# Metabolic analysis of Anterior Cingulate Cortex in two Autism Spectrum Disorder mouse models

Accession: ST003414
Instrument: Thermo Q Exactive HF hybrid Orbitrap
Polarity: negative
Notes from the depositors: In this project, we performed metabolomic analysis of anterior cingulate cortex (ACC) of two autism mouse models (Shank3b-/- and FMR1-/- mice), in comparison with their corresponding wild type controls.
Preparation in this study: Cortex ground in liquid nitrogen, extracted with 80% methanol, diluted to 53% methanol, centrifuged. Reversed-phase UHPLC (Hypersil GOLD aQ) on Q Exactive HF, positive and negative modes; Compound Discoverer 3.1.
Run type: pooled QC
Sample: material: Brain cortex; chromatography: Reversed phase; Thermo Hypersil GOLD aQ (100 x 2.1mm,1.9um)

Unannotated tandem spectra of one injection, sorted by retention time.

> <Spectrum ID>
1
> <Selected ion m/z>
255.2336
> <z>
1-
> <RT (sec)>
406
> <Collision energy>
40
m/e	abundance
255.1679	13
255.2337	999
255.3181	6

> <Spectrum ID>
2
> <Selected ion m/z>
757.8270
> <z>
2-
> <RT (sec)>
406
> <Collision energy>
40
m/e	abundance
106.0820	881
107.9641	778
137.8357	892
148.3058	981
299.1003	999

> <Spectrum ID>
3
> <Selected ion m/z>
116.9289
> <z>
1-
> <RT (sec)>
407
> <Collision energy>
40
m/e	abundance
99.9261	343
100.9262	53
116.9289	999

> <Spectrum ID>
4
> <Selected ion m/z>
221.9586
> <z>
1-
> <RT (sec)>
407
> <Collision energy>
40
m/e	abundance
55.1623	62
57.2049	73
59.0140	999
63.1829	80
80.8985	80
83.7863	76
140.2042	83
161.6080	68
177.9686	494

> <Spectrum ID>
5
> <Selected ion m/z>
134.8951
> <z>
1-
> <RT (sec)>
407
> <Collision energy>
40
m/e	abundance
99.9261	63
134.8950	999

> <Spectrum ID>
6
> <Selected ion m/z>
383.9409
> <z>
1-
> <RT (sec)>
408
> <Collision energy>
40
m/e	abundance
59.0142	999
172.9498	392
193.1446	387
235.9745	718
302.2949	419

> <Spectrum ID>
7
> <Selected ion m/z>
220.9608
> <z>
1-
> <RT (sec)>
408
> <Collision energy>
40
m/e	abundance
59.0140	999
74.0252	331
89.9260	447
128.9216	283
177.9682	544

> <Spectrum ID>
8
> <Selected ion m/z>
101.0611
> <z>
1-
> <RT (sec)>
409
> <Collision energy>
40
m/e	abundance
99.9056	20
99.9261	999
100.9262	299
100.9340	317
101.0611	462

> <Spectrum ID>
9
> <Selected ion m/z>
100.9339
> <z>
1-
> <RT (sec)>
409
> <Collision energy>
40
m/e	abundance
67.0704	45
100.9339	999

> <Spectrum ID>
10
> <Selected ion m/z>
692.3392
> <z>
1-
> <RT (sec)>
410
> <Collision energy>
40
m/e	abundance
63.9349	297
302.2708	833
302.3127	999
438.4374	324

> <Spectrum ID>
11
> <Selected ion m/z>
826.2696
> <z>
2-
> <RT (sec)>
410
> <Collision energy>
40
m/e	abundance
114.1747	860
129.6205	707
172.9049	737
225.2351	789
262.3736	770
334.5034	856
746.8393	999
1191.6649	887
1347.1262	886

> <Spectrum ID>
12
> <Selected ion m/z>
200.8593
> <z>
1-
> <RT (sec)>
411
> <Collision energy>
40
m/e	abundance
59.0140	309
99.9261	999
200.8596	692

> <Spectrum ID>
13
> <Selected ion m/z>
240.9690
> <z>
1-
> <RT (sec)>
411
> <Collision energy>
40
m/e	abundance
59.0140	999
116.9292	279
153.0994	88

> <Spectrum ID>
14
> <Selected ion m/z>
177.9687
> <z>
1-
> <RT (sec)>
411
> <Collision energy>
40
m/e	abundance
59.0140	999
90.9237	40

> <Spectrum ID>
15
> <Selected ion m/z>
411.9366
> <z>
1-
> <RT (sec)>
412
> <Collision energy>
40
m/e	abundance
54.2693	254
59.0140	999
66.3822	212
82.3066	234
85.8899	225
101.8399	263
235.9742	691

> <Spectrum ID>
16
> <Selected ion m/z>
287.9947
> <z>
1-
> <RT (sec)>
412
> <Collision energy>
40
m/e	abundance
53.9168	174
54.9716	161
57.0603	151
59.0112	145
59.0140	999
59.9018	138
141.0086	160
164.8817	142

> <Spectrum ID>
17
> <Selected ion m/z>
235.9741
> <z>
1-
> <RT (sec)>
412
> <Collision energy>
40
m/e	abundance
59.0140	999
191.9846	83
235.9742	51

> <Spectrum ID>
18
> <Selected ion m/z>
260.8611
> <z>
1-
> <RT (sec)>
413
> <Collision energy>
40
m/e	abundance
69.9838	261
142.9251	999
235.7433	283
260.8610	470

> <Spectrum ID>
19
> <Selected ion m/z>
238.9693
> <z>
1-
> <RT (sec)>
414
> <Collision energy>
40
m/e	abundance
59.0141	999
116.9289	326
142.9256	77
152.9326	57
176.8952	49
194.9064	246
211.9474	51
238.9698	61

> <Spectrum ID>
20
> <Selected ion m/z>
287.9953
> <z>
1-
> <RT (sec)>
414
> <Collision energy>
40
m/e	abundance
59.0140	999
192.6013	147

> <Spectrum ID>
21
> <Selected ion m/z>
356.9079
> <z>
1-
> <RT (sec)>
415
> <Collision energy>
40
m/e	abundance
59.0139	537
176.9488	524
204.8313	579
255.0199	697
302.2857	999

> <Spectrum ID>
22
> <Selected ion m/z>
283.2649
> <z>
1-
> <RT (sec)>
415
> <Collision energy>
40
m/e	abundance
283.1879	13
283.2649	999

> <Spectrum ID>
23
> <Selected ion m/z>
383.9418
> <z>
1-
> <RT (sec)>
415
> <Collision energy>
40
m/e	abundance
59.0139	999
72.0912	305
81.9955	283
129.8996	393
235.9731	548

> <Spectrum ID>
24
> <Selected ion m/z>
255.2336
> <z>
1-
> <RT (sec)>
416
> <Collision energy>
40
m/e	abundance
255.1526	8
255.2336	999
255.2841	5
255.2978	14

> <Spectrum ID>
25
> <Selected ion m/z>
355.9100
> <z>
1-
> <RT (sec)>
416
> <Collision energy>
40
m/e	abundance
52.7742	741
83.5420	799
84.8931	865
85.0084	923
103.7289	811
252.5221	999
273.3844	866

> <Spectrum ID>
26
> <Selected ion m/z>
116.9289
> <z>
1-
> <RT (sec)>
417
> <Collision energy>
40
m/e	abundance
99.9261	348
100.9262	57
116.9289	999

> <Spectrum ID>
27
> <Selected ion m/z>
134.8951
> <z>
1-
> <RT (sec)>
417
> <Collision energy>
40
m/e	abundance
73.0686	9
99.9260	51
101.1336	8
102.8938	8
104.8983	8
111.8891	8
134.8950	999

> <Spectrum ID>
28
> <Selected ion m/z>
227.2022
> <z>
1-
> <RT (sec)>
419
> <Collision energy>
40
m/e	abundance
60.4419	36
227.2018	999

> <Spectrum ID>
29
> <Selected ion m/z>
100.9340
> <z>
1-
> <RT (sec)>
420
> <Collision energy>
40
m/e	abundance
90.9905	54
100.9340	999

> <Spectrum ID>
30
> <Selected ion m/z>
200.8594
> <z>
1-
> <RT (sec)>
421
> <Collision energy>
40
m/e	abundance
59.0140	321
99.9261	999
200.8598	758

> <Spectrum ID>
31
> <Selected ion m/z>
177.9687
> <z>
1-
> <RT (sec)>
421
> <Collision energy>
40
m/e	abundance
59.0140	999
90.9239	42

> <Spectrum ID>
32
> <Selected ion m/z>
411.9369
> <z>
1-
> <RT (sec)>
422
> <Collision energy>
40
m/e	abundance
59.0140	999
67.0149	224
235.9735	259
351.6586	260

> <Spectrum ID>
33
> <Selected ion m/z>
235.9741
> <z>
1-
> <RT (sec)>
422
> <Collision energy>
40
m/e	abundance
59.0140	999
191.9845	84
235.9743	54

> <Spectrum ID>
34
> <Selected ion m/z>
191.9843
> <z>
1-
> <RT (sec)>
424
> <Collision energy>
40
m/e	abundance
59.0140	999
107.9266	54

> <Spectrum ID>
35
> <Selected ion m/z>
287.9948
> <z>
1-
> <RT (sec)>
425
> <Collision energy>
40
m/e	abundance
59.0140	999
73.9657	200
80.0732	165
128.8287	169
212.1084	175

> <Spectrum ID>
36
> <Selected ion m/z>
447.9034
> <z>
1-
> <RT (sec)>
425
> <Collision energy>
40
m/e	abundance
68.9439	876
93.1190	993
124.8259	999
222.0395	986
270.4372	988

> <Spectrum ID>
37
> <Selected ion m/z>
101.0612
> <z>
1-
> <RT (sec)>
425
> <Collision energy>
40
m/e	abundance
99.9261	999
100.9262	314
100.9339	342
101.0611	455

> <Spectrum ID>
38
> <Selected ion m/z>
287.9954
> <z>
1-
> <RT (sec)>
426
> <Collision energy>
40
m/e	abundance
59.0140	999
76.0227	190
129.8994	196
143.8250	182
255.7649	193

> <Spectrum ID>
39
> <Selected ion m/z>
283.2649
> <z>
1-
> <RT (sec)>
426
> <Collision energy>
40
m/e	abundance
283.1911	10
283.2648	999
283.3590	10

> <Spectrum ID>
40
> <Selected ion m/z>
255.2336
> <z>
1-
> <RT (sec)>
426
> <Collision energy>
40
m/e	abundance
255.1687	14
255.2336	999
255.3171	9

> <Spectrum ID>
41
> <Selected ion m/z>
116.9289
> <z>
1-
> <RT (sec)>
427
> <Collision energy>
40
m/e	abundance
99.9261	341
100.9262	59
116.9289	999

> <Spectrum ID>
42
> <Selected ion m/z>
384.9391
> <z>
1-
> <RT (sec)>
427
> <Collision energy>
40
m/e	abundance
52.3397	311
56.2945	250
59.0139	999
326.8997	354
345.7656	313

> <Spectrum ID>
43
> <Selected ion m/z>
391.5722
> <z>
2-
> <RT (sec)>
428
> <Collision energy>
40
m/e	abundance
67.1316	438
78.9593	999
102.0815	367
171.6212	419
225.5314	396
255.0890	822
302.2986	586
402.2122	457
407.4208	445
638.5685	479
656.5168	438
736.2209	568

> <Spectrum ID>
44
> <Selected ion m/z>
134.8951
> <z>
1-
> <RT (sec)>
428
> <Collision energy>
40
m/e	abundance
99.9260	52
134.8950	999

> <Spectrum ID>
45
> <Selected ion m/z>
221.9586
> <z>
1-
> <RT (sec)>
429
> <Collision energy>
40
m/e	abundance
59.0140	999
145.8106	107
150.1900	102
177.9688	600

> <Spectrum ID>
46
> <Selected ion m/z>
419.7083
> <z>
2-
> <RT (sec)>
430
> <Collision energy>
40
m/e	abundance
59.6124	589
61.4627	600
96.0099	999
100.3724	631
114.0188	678
129.9011	610
157.4377	613
217.1414	677
226.1191	993
383.9788	693

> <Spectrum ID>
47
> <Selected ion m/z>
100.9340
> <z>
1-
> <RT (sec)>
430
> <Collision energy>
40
m/e	abundance
57.0345	56
68.9981	59
77.9683	48
79.0227	44
89.0550	47
100.9339	999

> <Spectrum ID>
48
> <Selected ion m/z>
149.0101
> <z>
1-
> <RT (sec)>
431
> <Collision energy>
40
m/e	abundance
53.5499	133
74.9910	188
80.1506	141
87.3761	127
88.5264	126
101.1296	140
149.0101	999

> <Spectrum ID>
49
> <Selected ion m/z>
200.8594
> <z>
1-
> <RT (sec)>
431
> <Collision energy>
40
m/e	abundance
59.0140	258
99.9261	999
100.9264	42
200.8596	663

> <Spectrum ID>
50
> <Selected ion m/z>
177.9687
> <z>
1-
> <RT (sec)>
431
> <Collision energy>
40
m/e	abundance
59.0140	999

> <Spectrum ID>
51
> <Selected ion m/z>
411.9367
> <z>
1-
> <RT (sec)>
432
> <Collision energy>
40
m/e	abundance
59.0141	999
66.0997	272
235.9748	972
299.8979	300

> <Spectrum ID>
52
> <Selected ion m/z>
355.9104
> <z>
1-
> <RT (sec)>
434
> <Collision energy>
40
m/e	abundance
57.7567	812
60.7707	864
61.3466	833
86.6954	832
89.8313	833
136.0365	999
144.4740	994
159.8538	848
257.7312	843

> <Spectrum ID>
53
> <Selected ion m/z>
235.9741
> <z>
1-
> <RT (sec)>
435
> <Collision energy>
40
m/e	abundance
59.0140	999
191.9845	84
235.9742	49

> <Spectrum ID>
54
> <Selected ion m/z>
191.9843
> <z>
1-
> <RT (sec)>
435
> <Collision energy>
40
m/e	abundance
59.0141	999
107.9268	68

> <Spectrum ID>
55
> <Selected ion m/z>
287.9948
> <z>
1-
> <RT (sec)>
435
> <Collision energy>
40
m/e	abundance
59.0140	999
72.9211	229
121.0254	241
144.0757	206

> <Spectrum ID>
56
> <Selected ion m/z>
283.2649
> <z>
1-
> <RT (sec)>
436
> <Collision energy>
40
m/e	abundance
70.8154	11
283.2649	999

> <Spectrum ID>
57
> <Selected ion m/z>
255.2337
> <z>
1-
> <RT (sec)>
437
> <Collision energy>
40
m/e	abundance
255.1460	5
255.1726	6
255.2337	999
255.3008	7
255.3127	10

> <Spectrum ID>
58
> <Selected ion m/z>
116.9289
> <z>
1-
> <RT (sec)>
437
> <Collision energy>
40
m/e	abundance
99.9261	348
100.9263	65
116.9289	999

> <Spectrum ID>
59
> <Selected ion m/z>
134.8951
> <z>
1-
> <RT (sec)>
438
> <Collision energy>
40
m/e	abundance
73.0705	9
84.8985	8
99.9261	66
107.0508	9
131.9948	10
134.8951	999

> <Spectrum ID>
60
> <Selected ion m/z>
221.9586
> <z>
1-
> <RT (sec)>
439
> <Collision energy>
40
m/e	abundance
59.0141	999
70.0777	94
141.8710	96
177.9686	548

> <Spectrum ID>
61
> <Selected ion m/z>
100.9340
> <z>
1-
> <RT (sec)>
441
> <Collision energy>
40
m/e	abundance
99.9261	999
100.9262	228
100.9339	311
101.0611	427

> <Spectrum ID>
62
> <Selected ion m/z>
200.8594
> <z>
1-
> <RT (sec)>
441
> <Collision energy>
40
m/e	abundance
59.0140	290
99.9261	999
200.8597	674

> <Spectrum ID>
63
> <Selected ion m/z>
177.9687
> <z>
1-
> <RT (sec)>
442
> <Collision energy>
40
m/e	abundance
59.0140	999
90.9237	43
